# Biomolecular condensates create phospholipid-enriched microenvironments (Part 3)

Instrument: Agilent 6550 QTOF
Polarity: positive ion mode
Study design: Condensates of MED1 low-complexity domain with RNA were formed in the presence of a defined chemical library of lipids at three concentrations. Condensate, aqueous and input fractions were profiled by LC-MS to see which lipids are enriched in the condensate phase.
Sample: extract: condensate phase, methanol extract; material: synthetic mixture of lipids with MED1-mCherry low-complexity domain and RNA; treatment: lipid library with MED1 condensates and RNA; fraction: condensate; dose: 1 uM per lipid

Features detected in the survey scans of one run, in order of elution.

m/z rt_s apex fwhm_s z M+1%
256.127 549 6.5e3 18 - -
316.247 549 6.2e3 14 - -
344.211 549 6.0e3 6 - -
363.361 549 5.2e3 14 - -
166.094 549 5.0e3 12 - -
238.152 550 4.1e4 14 - -
213.185 550 2.2e4 108 - -
267.124 550 1.6e4 22 - -
197.154 550 1.5e4 27 - -
271.226 550 1.1e4 20 - -
229.145 550 1.0e4 19 - -
275.237 550 9.1e3 13 - -
199.135 550 8.9e3 19 - -
524.022 550 8.6e3 8 - -
1047.036 550 8.3e3 7 1 60
109.101 550 8.0e3 19 - -
314.271 550 7.8e3 12 - -
575.550 550 7.7e3 12 - -
170.118 550 7.7e3 17 - -
281.247 550 7.5e3 18 - -
141.092 550 6.9e3 18 - -
296.200 550 6.6e3 16 - -
152.072 550 6.6e3 19 - -
195.109 550 6.3e3 9 - -
272.224 550 6.2e3 18 - -
298.203 550 6.0e3 18 - -
1045.038 550 5.9e3 7 - -
156.078 550 5.7e3 17 - -
235.204 550 5.7e3 17 - -
119.086 550 5.6e3 17 - -
295.261 550 5.4e3 17 - -
280.256 550 5.3e3 10 - -
306.204 550 5.2e3 15 - -
264.160 550 4.9e3 9 - -
314.239 550 4.8e3 8 - -
118.086 551 3.8e4 28 - -
292.191 551 3.0e4 24 - -
263.235 551 2.8e4 27 - -
674.463 551 2.6e4 21 1 43
138.091 551 2.5e4 30 - -
239.162 551 2.0e4 15 - -
161.096 551 1.9e4 23 - -
220.168 551 1.9e4 24 - -
227.162 551 1.9e4 24 - -
269.210 551 1.7e4 22 - -
309.205 551 1.7e4 21 - -
235.169 551 1.7e4 25 - -
559.520 551 1.6e4 12 1 49
143.118 551 1.6e4 23 - -
255.194 551 1.5e4 22 - -
199.169 551 1.5e4 24 - -
219.173 551 1.5e4 21 - -
213.149 551 1.4e4 22 - -
370.254 551 1.3e4 21 - -
265.180 551 1.3e4 20 - -
191.105 551 1.2e4 20 - -
195.137 551 1.2e4 20 - -
257.210 551 1.1e4 21 - -
243.160 551 1.0e4 19 - -
812.546 551 9.7e3 17 - -
255.157 551 9.5e3 19 - -
228.232 551 9.4e3 20 - -
183.101 551 9.1e3 19 - -
721.007 551 8.9e3 12 - -
308.279 551 8.8e3 17 - -
301.240 551 8.5e3 13 - -
561.533 551 8.4e3 10 - -
246.171 551 8.3e3 19 - -
663.454 551 8.3e3 18 - -
573.535 551 8.2e3 11 - -
356.243 551 8.1e3 19 - -
333.090 551 7.8e3 7 - -
221.189 551 7.7e3 7 - -
372.996 551 7.4e3 12 - -
141.066 551 7.3e3 18 - -
372.077 551 7.2e3 15 - -
339.289 551 7.1e3 19 - -
300.256 551 6.9e3 16 - -
339.338 551 6.8e3 17 - -
258.208 551 6.6e3 17 - -
327.078 551 6.4e3 18 - -
268.163 551 6.2e3 10 - -
355.231 551 6.1e3 9 - -
340.215 551 6.1e3 17 - -
328.288 551 6.0e3 17 - -
316.177 551 5.8e3 17 - -
523.024 551 5.5e3 5 - -
233.115 551 5.4e3 17 - -
643.105 551 5.3e3 9 - -
207.100 551 5.0e3 15 - -
411.285 551 5.0e3 14 - -
353.341 551 4.9e3 8 - -
183.138 551 4.8e3 9 - -
265.146 551 4.8e3 6 - -
934.640 551 4.5e3 12 - -
255.123 552 3.4e4 24 - -
251.126 552 2.1e4 12 - -
269.247 552 1.9e4 24 - -
209.189 552 1.9e4 29 - -
149.060 552 1.7e4 23 - -
